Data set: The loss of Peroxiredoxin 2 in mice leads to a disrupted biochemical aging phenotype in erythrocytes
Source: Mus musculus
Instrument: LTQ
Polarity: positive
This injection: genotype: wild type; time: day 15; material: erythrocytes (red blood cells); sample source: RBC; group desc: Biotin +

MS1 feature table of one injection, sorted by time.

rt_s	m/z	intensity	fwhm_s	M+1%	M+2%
375	839.9	2.5e4	4	-	-
375	714.4	2.3e4	4	-	-
375	873.4	2.1e4	4	-	-
375	467.6	2.1e4	4	-	-
375	902.3	2.0e4	3	-	-
375	406.3	2.0e4	9	-	-
375	904.5	1.7e4	4	-	-
375	477.2	1.7e4	6	-	-
375	462.4	1.4e4	6	-	-
375	465.2	1.3e4	5	-	-
375	609.1	9.8e3	6	-	-
375	726.3	9.3e3	5	-	-
376	827.6	5.8e4	7	-	-
376	720.6	3.1e4	3	-	-
376	651.3	3.1e4	5	-	-
376	792.4	2.9e4	3	-	-
376	225.1	2.6e4	22	-	-
376	316.3	2.6e4	5	-	-
376	240.1	2.5e4	7	-	-
376	587.2	2.4e4	3	-	-
376	535.3	2.4e4	3	-	-
376	547.9	2.3e4	3	-	-
376	345.2	2.2e4	4	-	-
376	748.3	2.1e4	4	-	-
376	850.0	2.0e4	6	-	-
376	373.2	2.0e4	10	-	-
376	920.3	2.0e4	6	-	-
376	531.8	1.9e4	6	-	-
376	380.2	1.9e4	5	-	-
376	472.3	1.5e4	2	-	-
376	843.4	1.5e4	4	-	-
376	341.3	1.5e4	6	-	-
376	884.9	1.2e4	3	-	-
376	615.1	1.0e4	4	-	-
376	721.6	4.5e4	3	-	-
376	468.1	4.3e4	3	-	-
376	850.5	3.3e4	5	-	-
376	322.4	3.1e4	10	-	-
376	222.0	2.4e4	20	-	-
376	649.7	2.2e4	3	-	-
376	301.1	2.1e4	7	-	-
376	530.5	1.3e4	3	-	-
376	480.2	1.2e4	9	-	-
376	466.3	1.2e4	5	-	-
376	522.3	9.3e3	4	-	-
377	824.6	6.5e4	7	-	-
377	804.5	4.6e4	6	-	-
377	540.2	3.7e4	2	-	-
377	803.6	2.8e4	8	-	-
377	862.1	2.7e4	1	42	-
377	299.1	2.6e4	16	-	-
377	294.0	2.6e4	9	-	-
377	424.5	2.6e4	1	-	-
377	310.5	2.4e4	6	-	-
377	754.5	2.3e4	2	-	-
377	476.2	2.3e4	2	-	-
377	520.3	2.1e4	5	-	-
377	689.7	1.9e4	2	-	-
377	617.6	1.7e4	3	-	-
377	372.2	1.4e4	2	-	-
377	448.3	1.4e4	4	-	-
377	629.2	1.2e4	4	-	-
377	868.8	1.2e4	4	-	-
377	668.4	1.0e4	3	-	-
377	805.5	7.4e4	7	-	-
377	272.1	2.6e4	14	-	-
377	286.1	2.4e4	11	-	-
377	866.5	1.8e4	2	-	-
377	237.1	1.7e4	19	-	-
377	858.0	1.5e4	2	-	-
377	321.4	1.4e4	11	-	-
377	366.3	1.4e4	4	-	-
377	600.2	1.4e4	3	-	-
377	460.4	1.0e4	2	-	-
377	163.1	6.3e4	31	-	-
377	100.2	3.7e4	40	-	-
377	193.2	3.0e4	26	-	-
377	281.1	1.9e4	29	-	-
377	415.4	1.9e4	6	-	-
377	266.2	1.5e4	7	-	-
377	550.3	1.3e4	1	-	-
377	610.0	1.2e4	2	-	-
378	234.1	6.7e4	32	-	-
378	546.0	5.1e4	3	-	-
378	836.2	4.1e4	9	61	-
378	318.9	3.5e4	4	-	-
378	191.1	2.4e4	15	-	-
378	320.0	2.3e4	8	-	-
378	287.1	2.1e4	11	-	-
378	570.1	2.0e4	2	-	-
378	317.0	1.7e4	4	-	-
378	275.2	1.5e4	6	-	-
378	253.0	1.2e4	5	-	-
378	279.1	6.8e4	26	-	-
378	314.2	2.2e4	21	-	-
378	264.0	1.5e4	7	-	-
378	809.4	1.3e4	3	-	-
379	298.1	2.6e4	21	-	-
379	251.1	2.1e4	26	-	-
379	276.1	1.6e4	4	-	-
379	349.1	9.7e3	5	-	-
379	418.4	3.2e4	3	-	-
379	232.1	2.9e4	17	-	-
379	300.1	2.5e4	15	-	-
379	462.9	8.3e3	4	-	-
379	556.9	7.8e3	2	-	-
379	410.0	6.8e4	6	-	-
379	230.1	3.8e4	6	-	-
379	288.1	2.5e4	15	-	-
379	228.1	2.4e4	13	-	-
379	227.1	2.4e4	18	-	-
379	293.1	2.1e4	16	-	-
379	578.0	1.8e4	3	-	-
379	253.2	1.4e4	27	-	-
379	327.3	1.3e4	6	-	-
379	339.0	1.2e4	4	-	-
379	345.1	1.0e4	4	-	-
379	520.0	9.1e3	4	-	-
379	502.0	8.3e3	3	-	-
380	323.1	4.1e4	8	-	-
380	383.4	3.6e4	24	-	-
380	385.3	2.7e4	9	-	-
380	292.0	2.5e4	6	-	-
380	269.2	2.3e4	12	-	-
380	243.1	2.0e4	18	-	-
380	261.2	1.5e4	6	-	-
380	364.0	1.1e4	5	-	-
380	424.3	9.4e3	3	-	-
380	536.0	9.1e3	4	-	-
380	188.0	3.8e4	15	-	-
380	215.1	3.1e4	12	-	-
380	231.1	2.9e4	14	-	-
380	213.0	2.7e4	26	-	-
380	244.1	2.4e4	12	-	-
380	216.1	2.0e4	22	-	-
380	289.0	2.0e4	16	-	-
380	258.1	1.9e4	27	-	-
380	312.0	1.6e4	8	-	-
380	263.0	1.3e4	4	-	-
381	278.3	5.3e4	7	-	-
381	218.1	3.2e4	20	-	-
381	259.9	2.9e4	22	-	-
381	262.0	2.9e4	10	-	-
381	214.1	2.3e4	18	-	-
381	316.0	2.1e4	12	-	-
381	233.0	2.0e4	13	-	-
381	226.1	2.0e4	15	-	-
381	125.2	1.4e4	27	-	-
381	335.1	1.4e4	2	-	-
381	469.9	7.9e3	4	-	-
381	130.2	5.0e4	14	-	-
381	323.4	3.8e4	17	-	-
381	295.0	3.6e4	15	-	-
381	256.2	3.2e4	13	-	-
381	405.4	1.1e4	12	-	-
381	266.1	1.1e4	9	-	-
381	124.1	7.2e4	36	-	-
381	409.0	2.5e4	6	-	-
381	146.2	2.0e4	21	-	-
381	242.1	2.0e4	16	-	-
381	357.1	1.1e4	8	-	-
382	184.1	5.2e4	21	-	-
382	274.0	2.3e4	9	-	-
382	468.9	1.9e4	8	-	-
382	315.1	1.7e4	16	-	-
382	453.1	1.5e4	3	-	-
382	249.1	1.4e4	10	-	-
382	447.3	9.9e3	7	-	-
382	390.4	2.7e4	2	-	-
383	190.1	2.7e4	13	-	-
383	141.2	2.5e4	12	-	-
383	271.1	2.5e4	10	-	-
383	400.3	1.9e4	11	-	-
383	414.1	1.1e4	4	-	-
383	350.1	1.0e4	11	-	-
383	422.1	9.0e3	4	-	-
383	374.3	1.4e4	6	-	-
384	245.1	3.4e4	13	-	-
384	285.1	2.3e4	13	-	-
384	310.0	2.2e4	8	-	-
384	482.8	2.2e4	17	-	-
384	526.2	1.8e4	12	-	-
384	282.0	1.6e4	10	-	-
384	363.7	1.2e4	3	-	-
384	333.3	9.1e3	5	-	-
384	241.1	2.3e4	33	-	-
384	257.1	2.2e4	8	-	-
384	254.1	1.9e4	6	-	-
384	294.1	1.5e4	7	-	-
384	142.2	1.2e4	15	-	-
384	466.9	8.4e3	5	-	-
384	309.0	2.9e4	10	-	-
384	805.9	1.1e4	6	-	-
384	592.8	7.9e3	11	-	-
385	411.9	5.1e4	4	11	-
385	370.3	1.8e4	12	-	-
385	352.5	8.8e3	6	-	-
385	183.1	3.8e4	35	-	-
385	233.2	1.9e4	8	-	-
385	334.5	9.2e3	3	-	-
